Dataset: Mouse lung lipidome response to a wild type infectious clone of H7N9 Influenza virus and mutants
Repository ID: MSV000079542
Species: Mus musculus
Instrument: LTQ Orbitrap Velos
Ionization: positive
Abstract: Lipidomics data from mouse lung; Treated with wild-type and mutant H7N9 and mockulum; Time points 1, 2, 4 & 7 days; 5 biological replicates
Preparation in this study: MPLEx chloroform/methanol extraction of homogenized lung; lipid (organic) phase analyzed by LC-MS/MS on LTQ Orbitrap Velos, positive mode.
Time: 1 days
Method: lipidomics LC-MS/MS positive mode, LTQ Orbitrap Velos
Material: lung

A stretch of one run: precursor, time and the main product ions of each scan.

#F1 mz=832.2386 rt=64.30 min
415.0366 22.1% / 359.0284 24.2% / 355.0697 100.0% / 299.0617 45.1% / 285.0096 24.4%
281.0511 33.5% / 239.0947 20.2% / 225.0428 18.6% / 221.0842 39.9% / 149.0448 33.3%

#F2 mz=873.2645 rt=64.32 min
855.8953 15.9% / 854.9907 80.4% / 829.8538 25.8% / 814.6014 82.3% / 813.6327 100.0%
812.8981 26.7% / 732.7592 16.4% / 731.6896 41.7% / 599.6316 45.6% / 183.9420 33.8%

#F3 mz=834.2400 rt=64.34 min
359.0278 27.5% / 357.0671 67.7% / 356.0701 54.7% / 355.0692 100.0% / 299.0613 56.4%
285.0092 33.9% / 281.0508 43.8% / 239.0944 29.2% / 221.0839 57.4% / 149.0446 61.7%

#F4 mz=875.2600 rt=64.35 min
857.7496 8.7% / 856.8567 8.2% / 839.8538 7.1% / 832.7278 48.2% / 831.6346 100.0%
830.5114 7.2% / 751.8329 13.8% / 734.7065 64.3% / 733.7411 81.5% / 601.6825 10.5%

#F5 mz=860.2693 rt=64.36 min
842.6630 29.9% / 841.7877 30.4% / 801.6521 100.0% / 800.5913 32.8% / 773.7234 25.6%
772.6569 33.8% / 675.7057 48.2% / 674.6606 44.3% / 503.2100 20.5% / 355.1263 54.2%

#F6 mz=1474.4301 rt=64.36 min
1418.9050 7.4% / 1417.9637 9.7% / 1414.1733 10.6% / 901.2826 15.7% / 875.5488 100.0%
873.5487 52.5% / 872.7096 9.9% / 795.5752 7.2% / 601.6250 38.6% / 599.5840 8.8%

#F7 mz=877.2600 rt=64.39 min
859.8574 20.9% / 842.8824 9.1% / 834.7399 8.8% / 833.7085 52.3% / 800.8457 7.7%
736.7834 71.1% / 735.7078 100.0% / 733.9391 8.6% / 694.7407 10.7% / 603.5296 8.9%

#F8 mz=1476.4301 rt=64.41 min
1458.5100 21.3% / 900.4541 17.0% / 877.6360 60.1% / 876.8794 29.6% / 875.5239 100.0%
874.4834 48.0% / 873.5067 21.3% / 601.8065 22.6% / 600.6283 26.6% / 599.4993 17.0%

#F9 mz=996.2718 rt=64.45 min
835.7419 6.7% / 682.3064 6.7% / 371.2063 6.7% / 356.1512 9.5% / 355.1480 13.3%
341.1057 7.5% / 311.0990 17.0% / 281.1780 6.8% / 238.0551 38.2% / 237.0634 100.0%

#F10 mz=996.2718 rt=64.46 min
607.2736 7.1% / 503.1360 6.8% / 459.1694 6.8% / 445.0948 8.1% / 429.0862 9.6%
371.0695 11.7% / 355.0555 12.9% / 341.0424 6.7% / 311.0925 16.9% / 237.0698 100.0%

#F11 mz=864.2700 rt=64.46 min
845.8721 9.2% / 819.0801 8.8% / 805.6699 100.0% / 804.7185 37.8% / 782.7267 13.9%
776.7490 10.3% / 681.7881 17.7% / 678.9729 10.3% / 577.9037 8.1% / 355.1094 6.9%

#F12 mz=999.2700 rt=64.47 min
981.0149 2.4% / 426.4291 2.4% / 365.4229 3.0% / 311.0969 3.7% / 240.0791 3.0%
239.0756 27.7% / 238.0795 39.5% / 237.0789 100.0% / 223.0631 4.9% / 137.9013 2.3%

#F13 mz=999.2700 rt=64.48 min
836.8234 12.6% / 608.3157 10.6% / 357.1133 10.6% / 356.0856 9.4% / 313.2208 11.2%
312.1685 14.4% / 311.0804 14.4% / 239.0129 34.8% / 238.0200 55.8% / 237.0306 100.0%

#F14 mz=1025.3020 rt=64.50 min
1008.0416 98.0% / 1006.8634 100.0% / 995.9735 25.3% / 989.8282 30.4% / 965.2015 34.8%
938.2610 25.0% / 837.7098 24.8% / 836.7822 42.1% / 809.7535 25.0% / 237.0389 25.8%

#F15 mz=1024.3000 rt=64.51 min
1007.1279 27.5% / 1006.0956 100.0% / 965.8151 18.2% / 964.8257 18.0% / 963.8617 40.6%
947.2327 26.2% / 936.6831 17.6% / 862.7212 17.9% / 837.8328 28.4% / 835.5632 26.7%

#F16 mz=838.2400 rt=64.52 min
778.6055 48.9% / 655.6304 7.8% / 654.6127 100.0% / 653.6017 10.2% / 359.0662 6.1%
358.0683 6.8% / 357.0678 9.6% / 184.0733 9.6% / 149.0451 6.3% / 146.9818 32.9%

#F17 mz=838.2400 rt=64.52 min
779.6722 60.2% / 778.7167 100.0% / 507.1620 7.0% / 360.0975 8.2% / 359.0846 23.8%
358.0948 26.5% / 357.1017 33.8% / 356.1088 15.0% / 355.0794 10.6% / 283.0385 8.4%

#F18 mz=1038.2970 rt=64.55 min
1022.8452 26.4% / 1021.9600 100.0% / 1021.0018 51.7% / 981.8384 16.0% / 979.5237 25.3%
975.9199 15.3% / 954.8842 15.4% / 835.7681 83.0% / 809.6678 33.3% / 654.6860 16.8%

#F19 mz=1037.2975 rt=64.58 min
1021.1324 81.5% / 1020.0925 100.0% / 993.6643 24.1% / 979.9468 27.7% / 922.7434 51.3%
915.6233 33.0% / 893.6781 23.0% / 787.2039 24.6% / 754.6562 34.1% / 639.4075 21.4%

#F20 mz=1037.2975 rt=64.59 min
1028.1653 23.0% / 1019.9866 100.0% / 1018.9862 56.0% / 993.9993 23.2% / 976.7338 12.8%
949.8828 22.4% / 933.9843 17.0% / 822.9150 15.8% / 810.6870 14.2% / 797.9016 13.1%

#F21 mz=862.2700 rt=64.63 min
843.8885 20.7% / 803.7123 100.0% / 802.7589 81.3% / 775.6139 21.2% / 679.6548 21.1%
677.7385 17.9% / 655.7857 14.3% / 590.5365 10.4% / 589.7390 13.7% / 577.6688 14.1%

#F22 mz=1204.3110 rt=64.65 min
1186.1608 25.9% / 946.2349 17.7% / 896.2249 36.4% / 503.1194 39.0% / 445.0280 94.8%
429.0481 98.8% / 371.0037 60.4% / 355.1682 100.0% / 341.0029 51.2% / 325.0603 34.5%

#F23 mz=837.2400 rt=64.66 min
778.6720 70.0% / 777.6879 100.0% / 776.7064 6.7% / 652.6177 6.1% / 651.5667 5.7%
359.0773 4.4% / 358.0785 8.4% / 357.0865 11.3% / 356.0826 6.9% / 355.1038 4.5%

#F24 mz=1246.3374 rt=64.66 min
1243.1180 49.8% / 1229.2527 89.5% / 1212.6696 89.6% / 1173.4021 91.5% / 1165.0756 100.0%
1113.0024 53.9% / 999.3461 63.1% / 975.7145 66.8% / 966.3134 62.1% / 942.2150 80.3%

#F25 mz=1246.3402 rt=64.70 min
1228.5430 74.2% / 1192.3916 45.9% / 1184.4781 43.3% / 952.5190 56.3% / 905.6610 43.6%
812.7725 47.8% / 711.2263 70.6% / 646.1578 60.6% / 640.9611 61.8% / 516.1204 100.0%

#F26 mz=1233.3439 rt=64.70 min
1216.3325 51.7% / 1215.4818 50.5% / 1174.6605 57.4% / 1171.2275 50.0% / 1132.6488 42.5%
1116.3312 55.8% / 888.7130 56.2% / 503.1261 60.6% / 445.2524 100.0% / 325.1903 43.1%

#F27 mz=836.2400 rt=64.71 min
777.5969 15.0% / 776.5914 33.8% / 653.6040 40.9% / 652.5997 100.0% / 357.0670 8.7%
356.0708 4.2% / 355.0689 4.6% / 184.0729 7.6% / 149.0449 4.5% / 146.9817 17.1%

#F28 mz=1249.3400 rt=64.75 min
1231.1161 100.0% / 1213.6749 62.3% / 1192.9487 57.9% / 1155.0735 40.7% / 995.9573 51.7%
987.9058 62.3% / 956.0482 45.2% / 952.9647 54.7% / 911.9088 38.4% / 414.6555 38.1%

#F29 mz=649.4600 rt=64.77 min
649.4648 100.0% / 593.4019 4.7% / 592.3982 1.9% / 443.2982 8.3% / 442.2948 11.3%
441.2910 4.0% / 349.1833 2.6% / 348.1804 5.4% / 347.1769 3.8% / 147.1168 2.0%

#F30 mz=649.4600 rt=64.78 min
631.6123 8.3% / 593.3958 47.1% / 592.4178 25.1% / 443.2572 61.2% / 442.2976 100.0%
441.2967 36.3% / 387.3182 4.8% / 386.2253 8.5% / 385.2585 5.0% / 348.2516 6.5%

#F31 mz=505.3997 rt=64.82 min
496.9076 12.0% / 488.4496 15.8% / 487.5091 100.0% / 486.7735 18.3% / 460.3073 47.3%
447.1698 13.4% / 445.4199 13.6% / 417.2831 23.3% / 283.1656 29.5% / 281.0374 19.4%

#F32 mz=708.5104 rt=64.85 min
664.2769 4.0% / 663.4543 100.0% / 607.4052 4.2% / 603.5830 10.6% / 411.3487 9.4%
407.3325 10.6%

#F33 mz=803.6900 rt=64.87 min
785.7252 25.0% / 784.7562 7.7% / 760.6318 11.0% / 759.7087 4.7% / 748.3639 4.7%
747.2856 8.8% / 662.7345 37.2% / 185.9334 7.7% / 184.9355 22.1% / 183.9522 100.0%

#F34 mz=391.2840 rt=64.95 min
374.1997 2.2% / 373.2457 10.7% / 333.2854 2.2% / 331.2475 2.1% / 279.0987 100.0%
261.0114 21.9% / 167.0211 20.3% / 148.9675 97.7% / 113.1008 34.8% / 71.0841 14.4%

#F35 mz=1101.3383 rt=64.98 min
311.0973 5.9% / 239.0756 13.2% / 238.0794 24.1% / 237.0789 100.0% / 225.0442 2.9%
223.0633 6.3% / 163.0602 5.7% / 149.0444 2.2%

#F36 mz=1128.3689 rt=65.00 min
1111.7054 12.3% / 1085.7557 7.1% / 1084.7400 62.9% / 1083.7089 55.7% / 1055.0294 4.4%
1052.4423 100.0% / 1051.7858 17.5% / 1050.9741 8.2% / 830.4331 4.9% / 355.1794 4.5%

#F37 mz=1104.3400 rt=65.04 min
313.0945 4.4% / 311.0964 4.0% / 240.0774 5.9% / 239.0755 36.9% / 238.0790 38.0%
237.0789 100.0% / 225.0457 3.6% / 223.0630 4.8% / 163.0607 5.3% / 149.0449 2.9%

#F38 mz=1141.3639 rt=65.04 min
1123.0602 85.5% / 1120.1284 32.9% / 1081.7839 100.0% / 1014.7931 37.3% / 949.7787 47.0%
940.0054 33.5% / 922.9579 26.6% / 835.7930 36.8% / 803.7341 44.2% / 783.1986 27.9%

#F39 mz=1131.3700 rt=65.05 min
1115.4674 8.4% / 1113.1068 21.0% / 1082.3420 6.5% / 1057.0424 5.9% / 1054.3684 100.0%
1053.7126 8.0% / 1046.3508 7.5% / 1031.9755 6.2% / 782.6604 6.8% / 761.7578 5.6%

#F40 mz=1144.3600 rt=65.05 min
1126.2103 54.3% / 1095.3445 34.4% / 519.4446 52.5% / 503.2800 29.8% / 445.3073 83.9%
429.0809 100.0% / 371.2230 60.9% / 355.0935 64.3% / 341.0960 77.6% / 281.0160 64.6%

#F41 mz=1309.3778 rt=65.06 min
1275.1371 18.5% / 1261.1704 100.0% / 1259.8622 16.3% / 1251.0947 8.0% / 1220.8755 7.5%
1137.5901 8.9% / 503.2514 25.6% / 430.2295 7.5% / 355.0910 9.7% / 341.0378 10.6%

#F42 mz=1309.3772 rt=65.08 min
1274.3424 37.3% / 1260.1996 100.0% / 1259.0786 30.3% / 1153.2178 23.5% / 503.1331 21.0%
429.1601 24.1% / 415.0248 14.1% / 356.0916 14.2% / 355.2005 17.2% / 281.0791 27.6%

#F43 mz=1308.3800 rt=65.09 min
1273.3004 13.2% / 1272.5360 8.7% / 1259.3146 100.0% / 1248.1693 8.8% / 1243.3884 7.2%
1182.1398 7.4% / 503.1065 26.4% / 429.0584 19.7% / 355.0587 32.2% / 280.9444 7.7%

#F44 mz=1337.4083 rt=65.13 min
1275.2827 100.0% / 667.2610 37.2% / 503.2865 31.9% / 445.2671 42.7% / 431.1525 44.7%
430.0739 39.8% / 429.1834 81.0% / 356.1472 37.6% / 355.2107 69.5% / 281.0659 34.0%

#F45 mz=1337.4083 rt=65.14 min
1273.5723 29.2% / 1260.0319 97.1% / 1233.3057 31.0% / 504.2306 61.9% / 503.1945 36.5%
430.4459 51.4% / 429.1183 80.6% / 369.1276 39.1% / 355.1313 100.0% / 341.1266 55.7%

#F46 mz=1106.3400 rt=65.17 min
313.0934 6.0% / 292.9308 4.7% / 241.0718 10.3% / 240.0776 17.6% / 239.0760 69.1%
238.0798 57.0% / 237.0791 100.0% / 225.0533 4.9% / 223.0634 5.3% / 163.0605 10.7%

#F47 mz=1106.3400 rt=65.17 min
1057.3177 100.0% / 1056.5780 16.8% / 1055.6616 3.2% / 237.0841 2.1%

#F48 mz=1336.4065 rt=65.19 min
1318.0077 15.1% / 1300.2489 14.5% / 1273.4971 27.8% / 1259.0955 30.2% / 503.2267 33.1%
445.2482 14.6% / 429.1190 96.2% / 355.1023 100.0% / 341.0423 29.0% / 325.0309 15.1%

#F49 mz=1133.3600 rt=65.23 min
1116.2822 28.5% / 1115.4558 25.8% / 1101.8754 13.0% / 1070.1715 15.8% / 1056.4650 100.0%
1055.6046 13.2% / 1029.9821 15.4% / 812.7994 12.5% / 753.6490 18.1% / 432.0881 18.6%

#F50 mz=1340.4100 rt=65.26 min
1295.2712 32.2% / 1277.4536 27.1% / 1263.2440 100.0% / 920.1765 25.2% / 867.9200 23.2%
504.3861 30.7% / 445.3380 26.1% / 431.2555 23.5% / 356.1156 52.2% / 341.0261 25.2%

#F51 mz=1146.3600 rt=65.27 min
1128.8944 64.1% / 1115.3308 92.8% / 1101.1548 61.9% / 1084.2426 71.5% / 1069.4666 100.0%
1020.0701 58.8% / 904.6355 60.9% / 505.2081 71.3% / 429.2587 77.6% / 371.1075 68.0%

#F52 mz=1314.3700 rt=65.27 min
1297.5165 100.0% / 1262.7233 45.5% / 1243.9475 31.2% / 1159.7804 35.5% / 697.0791 24.6%
657.1470 24.0% / 324.2231 26.3% / 198.8869 22.9% / 128.9031 22.7% / 116.1149 26.0%

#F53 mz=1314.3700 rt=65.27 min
1265.3392 100.0% / 1264.1057 46.5% / 1263.0721 18.2% / 1208.1541 16.5% / 1178.2540 18.5%
1165.8632 19.5% / 356.1217 16.6%

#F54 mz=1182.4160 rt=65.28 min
1166.0857 11.5% / 1165.2736 31.6% / 1098.8088 12.3% / 1084.7083 100.0% / 1083.5588 25.4%
1027.5020 12.0% / 1007.0479 11.7% / 884.8677 14.8% / 835.8419 15.9% / 833.8141 12.6%

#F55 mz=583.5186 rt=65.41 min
566.6185 27.3% / 565.5667 73.7% / 538.5708 23.3% / 525.4719 13.7% / 523.4750 45.7%
520.4772 17.1% / 509.4234 11.8% / 327.3431 47.3% / 285.2185 100.0% / 267.2227 55.4%

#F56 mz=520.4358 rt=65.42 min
504.3116 2.5% / 503.3982 16.4% / 502.4494 18.2% / 501.5396 5.9% / 484.4340 2.6%
475.3602 100.0% / 462.3531 2.5% / 461.4325 2.5% / 460.3721 2.2% / 457.2702 2.9%

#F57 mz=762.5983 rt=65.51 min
762.6056 12.5% / 744.7340 3.8% / 743.8568 2.2% / 717.7585 4.7% / 663.4933 18.1%
621.6370 5.4% / 607.3979 2.0% / 577.5740 6.1% / 184.9964 3.3% / 184.0159 100.0%

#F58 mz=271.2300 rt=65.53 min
229.2062 32.7% / 215.1314 100.0% / 214.1884 67.2% / 201.2277 25.7% / 191.1502 37.5%
190.1224 28.3% / 189.1719 23.9% / 178.2002 24.2% / 177.1060 23.9% / 176.1501 35.5%

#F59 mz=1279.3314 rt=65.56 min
1263.5449 52.8% / 1250.9952 50.7% / 943.6996 57.8% / 447.1410 76.6% / 430.0702 60.5%
429.0692 54.1% / 372.1170 66.2% / 371.1130 84.3% / 355.0022 89.3% / 341.0035 100.0%

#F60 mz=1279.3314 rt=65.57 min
519.5588 40.8% / 445.1474 92.0% / 429.1960 60.5% / 371.1371 37.9% / 356.1685 46.6%
355.0981 100.0% / 342.0585 34.8% / 341.0424 85.4% / 324.9653 61.7% / 281.1538 34.2%

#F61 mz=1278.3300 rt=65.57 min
1260.0797 47.0% / 519.2659 16.6% / 503.1371 19.0% / 445.2858 68.3% / 429.2126 86.4%
371.1565 52.1% / 355.0538 100.0% / 341.0365 47.4% / 325.0203 18.6% / 281.0410 30.3%

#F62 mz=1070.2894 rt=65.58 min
756.2043 8.7% / 608.2941 8.7% / 607.2836 9.5% / 385.1910 10.1% / 371.1805 9.0%
355.1317 16.2% / 312.0921 8.7% / 311.1228 15.1% / 238.0251 36.8% / 237.0428 100.0%

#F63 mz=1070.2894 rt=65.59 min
607.2311 9.5% / 459.2270 10.0% / 445.1317 9.6% / 429.0995 13.7% / 385.1378 9.9%
371.0897 15.0% / 355.0673 25.0% / 341.0861 11.7% / 311.0703 23.1% / 237.0243 100.0%

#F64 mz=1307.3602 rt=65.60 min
1290.1012 36.9% / 1289.4723 100.0% / 1247.3116 59.3% / 1220.5253 29.3% / 1177.1586 55.6%
770.5623 28.4% / 445.1415 68.9% / 429.2919 60.5% / 371.1063 48.5% / 355.0853 61.7%

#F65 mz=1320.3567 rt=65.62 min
1320.3495 80.2% / 1313.2219 64.1% / 1233.0886 60.3% / 1229.3082 77.3% / 1074.8326 46.3%
1069.7389 75.6% / 865.8799 45.6% / 571.7999 100.0% / 544.4347 41.3% / 446.2765 56.3%

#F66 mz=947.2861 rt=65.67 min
929.9651 27.8% / 928.8917 100.0% / 911.7582 24.7% / 883.8849 73.3% / 865.8721 48.4%
835.8906 20.5% / 827.6580 21.2% / 814.8577 19.6% / 811.7467 20.7% / 673.7658 22.6%

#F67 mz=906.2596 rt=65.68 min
359.0290 80.3% / 355.0703 100.0% / 341.0183 52.2% / 299.0622 48.7% / 285.0100 32.2%
281.0515 35.4% / 239.0951 31.1% / 225.0431 40.1% / 221.0845 60.4% / 149.0450 48.9%

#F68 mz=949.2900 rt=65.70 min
932.0005 100.0% / 931.1066 49.0% / 913.9113 53.1% / 903.7589 39.1% / 888.9889 34.4%
885.9269 51.5% / 864.7700 66.4% / 855.8933 28.0% / 669.6992 38.7% / 532.5462 26.5%

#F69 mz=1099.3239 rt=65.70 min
1082.0637 48.9% / 1081.1096 100.0% / 1068.7169 24.0% / 1038.9788 39.0% / 999.9974 25.9%
981.5806 21.7% / 923.8877 23.2% / 841.5798 29.1% / 837.7888 36.0% / 538.5718 21.1%

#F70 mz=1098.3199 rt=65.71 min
1081.0890 79.8% / 1080.1471 100.0% / 1062.7335 42.0% / 1040.3667 23.7% / 1039.0123 36.6%
1037.9918 76.5% / 1021.4078 38.8% / 1013.7668 20.7% / 533.1093 17.4% / 355.0491 18.2%

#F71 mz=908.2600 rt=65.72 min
361.0263 46.5% / 359.0286 88.3% / 357.0676 53.5% / 356.0706 44.1% / 355.0699 100.0%
341.0179 53.4% / 299.0617 59.0% / 225.0429 55.3% / 221.0843 86.4% / 149.0449 75.5%

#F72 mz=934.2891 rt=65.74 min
916.5690 25.4% / 915.8195 63.2% / 904.2983 23.1% / 890.1506 25.1% / 874.7657 27.6%
633.5452 28.6% / 632.7653 26.2% / 429.1682 100.0% / 355.1581 69.7% / 341.2076 28.9%

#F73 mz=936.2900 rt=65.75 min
918.8654 78.1% / 917.8274 100.0% / 900.6443 37.3% / 872.9438 25.1% / 767.8108 18.2%
679.6049 20.9% / 675.5527 26.0% / 431.2155 21.3% / 429.2020 70.1% / 306.0515 41.4%

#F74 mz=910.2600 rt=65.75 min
361.0261 59.9% / 359.0295 39.8% / 343.0157 36.2% / 299.0615 38.3% / 287.0063 35.2%
285.0095 44.1% / 281.0511 31.8% / 225.0426 53.9% / 221.0841 63.5% / 149.0448 100.0%

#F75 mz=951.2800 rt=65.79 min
934.1339 82.8% / 914.9730 41.3% / 906.0579 46.8% / 811.6941 57.9% / 764.8120 48.8%
593.4987 94.6% / 550.5376 80.7% / 445.2782 100.0% / 355.3549 97.2% / 325.3026 41.9%

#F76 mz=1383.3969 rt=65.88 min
1365.4072 100.0% / 1323.1760 39.6% / 1265.4670 20.4% / 1263.3562 60.5% / 1141.4271 32.3%
992.3016 66.2% / 624.0353 38.5% / 610.4297 75.8%

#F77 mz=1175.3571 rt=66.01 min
311.0977 6.3% / 299.0629 2.5% / 240.0772 3.7% / 239.0753 19.4% / 238.0795 34.6%
237.0789 100.0% / 225.0432 3.2% / 224.0649 2.4% / 223.0636 8.1% / 163.0603 6.4%

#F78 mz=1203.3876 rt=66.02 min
1126.4763 100.0% / 1125.5251 31.9% / 1023.7986 7.5% / 977.4215 8.7% / 904.4435 25.0%
809.9146 5.0% / 681.2562 16.9% / 577.6027 7.0% / 491.3396 4.9% / 459.1287 9.2%

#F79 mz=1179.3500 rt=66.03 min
311.0972 5.9% / 240.0770 11.1% / 239.0758 47.3% / 238.0796 44.5% / 237.0790 100.0%
225.0455 3.2% / 224.0637 4.2% / 223.0632 8.3% / 163.0605 6.6% / 149.0447 3.1%

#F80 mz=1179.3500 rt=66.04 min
1130.3402 100.0% / 1129.6100 22.5% / 1128.3677 3.1% / 908.2606 2.9%

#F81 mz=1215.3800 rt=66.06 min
1185.5389 50.7% / 1157.3123 40.7% / 1112.9991 59.0% / 999.1476 35.6% / 954.5236 100.0%
938.1749 48.6% / 778.5675 59.0% / 699.1299 40.5% / 560.5149 54.8% / 499.4133 38.0%

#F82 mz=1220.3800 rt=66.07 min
1171.3099 33.7% / 1161.0939 37.7% / 1143.3798 60.3% / 1118.1003 32.5% / 1113.7109 100.0%
1074.2949 33.9% / 1046.6365 32.3% / 876.4492 31.9% / 445.1354 58.5% / 357.0869 46.5%

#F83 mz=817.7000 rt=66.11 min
799.7856 16.8% / 798.8152 7.9% / 185.9977 5.4% / 185.0305 20.2% / 184.0211 100.0%

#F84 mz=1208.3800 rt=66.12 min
1173.7645 23.9% / 1172.9955 24.9% / 1147.2434 23.2% / 1132.6460 18.8% / 1131.4076 100.0%
1120.3262 15.7% / 957.4197 15.6% / 682.7729 21.4% / 500.7157 17.7% / 429.2415 16.6%

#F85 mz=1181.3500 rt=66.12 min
515.8892 4.9% / 313.0977 6.3% / 241.0723 6.1% / 240.0773 21.1% / 239.0758 77.7%
238.0796 57.6% / 237.0790 100.0% / 225.0589 5.5% / 223.0622 4.8% / 163.0607 6.2%

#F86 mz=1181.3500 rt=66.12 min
1132.3943 100.0% / 1131.7601 32.5% / 1130.5276 4.7% / 910.3591 3.3% / 908.3695 2.7%

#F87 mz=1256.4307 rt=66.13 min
1240.2959 65.4% / 1239.2311 83.9% / 1221.6007 71.6% / 1216.1625 52.3% / 1194.4957 56.2%
1169.5581 49.3% / 838.3143 100.0% / 753.7828 44.3% / 645.4623 45.8% / 350.2358 59.6%

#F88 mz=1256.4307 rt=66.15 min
1239.9640 41.1% / 1238.4304 100.0% / 1197.8755 63.0% / 1196.1412 47.2% / 1168.2670 30.6%
1042.0734 40.9% / 996.2073 43.6% / 995.0038 29.3% / 982.3101 38.5% / 646.5216 30.7%

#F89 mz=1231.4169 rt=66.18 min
1214.5417 100.0% / 1200.6005 40.9% / 1175.8374 67.3% / 1174.1396 75.6% / 1173.1118 70.6%
1172.3422 38.9% / 962.9773 78.0% / 954.2240 40.9% / 725.7125 34.2% / 657.6428 36.9%

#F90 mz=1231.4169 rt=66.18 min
1214.3787 37.9% / 1213.3228 100.0% / 1201.7581 43.4% / 1199.3643 43.8% / 1175.7812 83.9%
1174.8917 67.5% / 1171.6918 55.5% / 1019.8522 34.6% / 1017.5006 45.1% / 979.6224 30.2%

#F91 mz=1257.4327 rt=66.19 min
1251.0010 78.8% / 1241.4017 68.9% / 1201.8167 69.5% / 1200.1918 74.8% / 1181.1965 100.0%
1042.1526 65.5% / 1041.5427 73.1% / 997.1547 75.3% / 990.0002 72.7% / 632.8184 83.9%

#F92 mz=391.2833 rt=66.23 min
373.2840 9.7% / 346.3210 2.6% / 331.1990 2.4% / 279.9210 2.8% / 279.1181 100.0%
261.0004 23.3% / 166.9922 22.3% / 148.9820 96.9% / 113.1160 36.4%

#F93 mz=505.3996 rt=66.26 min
489.1110 13.2% / 488.3726 25.4% / 487.4370 100.0% / 469.5498 10.5% / 460.2657 46.8%
447.2452 15.3% / 445.3910 18.5% / 417.1176 17.6% / 283.0641 29.0% / 281.0888 15.6%

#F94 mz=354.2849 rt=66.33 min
337.2591 26.5% / 266.9762 3.0% / 175.0584 66.3% / 103.0641 100.0%

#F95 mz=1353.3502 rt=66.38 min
504.1830 34.0% / 446.1097 74.6% / 445.1654 95.8% / 430.0560 27.9% / 429.1799 100.0%
372.0833 43.0% / 370.9662 69.1% / 356.1505 37.1% / 355.0901 70.7% / 341.0002 42.6%

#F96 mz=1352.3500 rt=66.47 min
1334.3605 21.6% / 1322.4033 8.4% / 503.1589 17.9% / 445.0978 56.5% / 428.9684 64.3%
371.0737 40.0% / 355.0911 100.0% / 341.0697 28.9% / 324.9984 14.3% / 280.9628 19.5%

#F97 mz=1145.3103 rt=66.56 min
355.0699 2.4% / 311.0986 4.0% / 239.0758 15.7% / 238.0798 22.2% / 237.0790 100.0%
223.0630 7.6% / 163.0601 2.5% / 149.0443 2.2%

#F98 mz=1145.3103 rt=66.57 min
459.2380 17.3% / 431.0771 17.5% / 430.1573 22.7% / 371.0770 16.8% / 356.1129 18.8%
355.0539 24.8% / 311.1005 28.7% / 239.0671 18.7% / 238.0365 30.9% / 237.0288 100.0%

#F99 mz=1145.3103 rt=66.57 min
1113.4192 13.3% / 430.0623 17.0% / 429.0188 27.9% / 372.0338 13.4% / 371.1317 18.8%
356.0909 15.3% / 355.0497 33.8% / 311.0628 35.1% / 238.0565 34.4% / 237.0145 100.0%

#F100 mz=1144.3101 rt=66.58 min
829.2141 16.6% / 681.1488 18.2% / 459.1180 16.9% / 445.1476 18.9% / 429.0451 25.2%
371.0988 19.3% / 355.0311 32.3% / 340.9384 18.1% / 311.0435 37.7% / 236.9805 100.0%

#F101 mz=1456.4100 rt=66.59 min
1438.1115 100.0% / 1087.8044 22.9% / 879.6603 50.0% / 853.0321 24.8% / 851.8062 83.4%
802.8740 5.3% / 794.8477 23.4% / 784.2006 13.7% / 623.3837 10.2% / 453.5193 21.1%

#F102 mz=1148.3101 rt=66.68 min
357.0657 2.5% / 313.0967 2.3% / 311.0990 5.4% / 240.0776 2.8% / 239.0755 33.8%
238.0794 33.7% / 237.0790 100.0% / 225.0583 3.8% / 224.0629 2.6% / 223.0637 7.1%

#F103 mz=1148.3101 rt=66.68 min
1129.9586 17.2% / 429.0878 17.2% / 357.0510 23.7% / 356.1083 19.7% / 313.0642 24.8%
312.1606 19.4% / 311.1245 22.4% / 239.0755 39.1% / 238.0440 43.1% / 237.0841 100.0%

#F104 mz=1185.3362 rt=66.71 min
1169.4016 70.6% / 1168.3344 100.0% / 1141.6707 35.7% / 1101.0409 33.9% / 1090.0824 34.4%
997.9243 45.9% / 869.9935 28.5% / 838.8667 35.3% / 837.7759 91.2% / 685.7921 28.3%

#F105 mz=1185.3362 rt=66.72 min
1168.2063 27.8% / 1167.1816 100.0% / 1140.2502 49.8% / 1128.0657 24.1% / 1125.2489 51.2%
1086.3198 26.9% / 1040.8759 24.1% / 837.7469 52.8% / 600.9775 25.0% / 355.1930 25.0%

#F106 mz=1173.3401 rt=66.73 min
1156.2754 100.0% / 1155.1283 90.7% / 1137.2347 36.5% / 1113.9938 62.8% / 1113.0328 60.5%
1092.1263 53.0% / 916.0942 34.7% / 838.7957 76.9% / 837.8099 38.4% / 779.5493 34.5%

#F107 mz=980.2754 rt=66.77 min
360.0289 40.2% / 359.0283 83.2% / 355.0697 70.0% / 341.0176 58.3% / 299.0616 100.0%
281.0509 67.6% / 239.0946 41.9% / 225.0427 63.9% / 221.0840 79.0% / 149.0448 94.0%

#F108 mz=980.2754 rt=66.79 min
359.0280 57.0% / 355.0688 32.2% / 341.0189 34.3% / 299.0618 70.8% / 285.0093 45.6%
281.0511 55.8% / 239.0948 33.3% / 225.0427 61.1% / 221.0838 65.7% / 149.0448 100.0%

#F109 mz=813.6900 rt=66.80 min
796.7896 3.0% / 795.6798 25.0% / 754.6018 5.5% / 753.5991 7.6% / 628.5338 12.3%
183.9963 100.0%

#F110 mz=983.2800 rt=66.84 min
360.0288 31.7% / 359.0278 36.5% / 301.0586 25.8% / 300.0631 28.1% / 299.0620 50.3%
285.0092 31.9% / 281.0504 46.8% / 225.0424 56.6% / 221.0839 49.8% / 149.0448 100.0%

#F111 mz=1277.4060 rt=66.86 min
1242.4680 6.6% / 1229.6268 8.7% / 1200.5348 100.0% / 1199.6283 14.1% / 917.7765 11.4%
837.7311 17.0% / 346.0997 5.0%

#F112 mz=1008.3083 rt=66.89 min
991.1396 75.9% / 895.8396 65.9% / 862.8257 80.8% / 813.6294 72.8% / 789.9811 57.4%
756.3895 73.8% / 619.5347 53.8% / 430.1519 88.6% / 429.2639 69.2% / 415.2715 100.0%

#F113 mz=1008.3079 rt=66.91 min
990.2819 41.4% / 946.7290 28.5% / 918.9592 25.5% / 806.8591 32.3% / 503.0605 37.2%
497.5793 27.4% / 429.2039 100.0% / 402.3781 38.0% / 355.1320 42.2% / 281.0516 54.8%

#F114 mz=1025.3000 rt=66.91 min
1007.1006 100.0% / 923.0969 39.3% / 861.7749 47.8% / 821.9342 40.1% / 817.4816 37.7%
758.6722 65.8% / 753.7642 60.3% / 625.5048 59.2% / 445.0439 62.8% / 357.3180 65.9%

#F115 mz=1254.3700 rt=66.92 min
1205.2786 100.0% / 1203.5737 4.6%

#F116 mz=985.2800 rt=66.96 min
361.0255 62.6% / 357.0677 48.8% / 356.0703 41.5% / 301.0588 45.8% / 300.0620 47.1%
299.0620 51.4% / 281.0508 40.9% / 225.0433 44.4% / 221.0842 62.2% / 149.0448 100.0%

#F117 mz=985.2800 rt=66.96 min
507.1709 47.7% / 506.1537 75.4% / 505.1469 64.5% / 432.1126 92.4% / 431.1185 100.0%
430.1375 58.9% / 357.0748 45.6% / 283.0499 66.0% / 282.0607 54.5% / 281.0645 58.6%

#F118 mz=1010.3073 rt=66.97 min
993.0195 90.9% / 976.3707 62.5% / 950.8403 100.0% / 925.7170 78.8% / 864.6151 53.1%
806.0975 62.5% / 649.2392 52.3% / 506.3746 58.2% / 445.4246 59.0% / 429.3642 62.6%
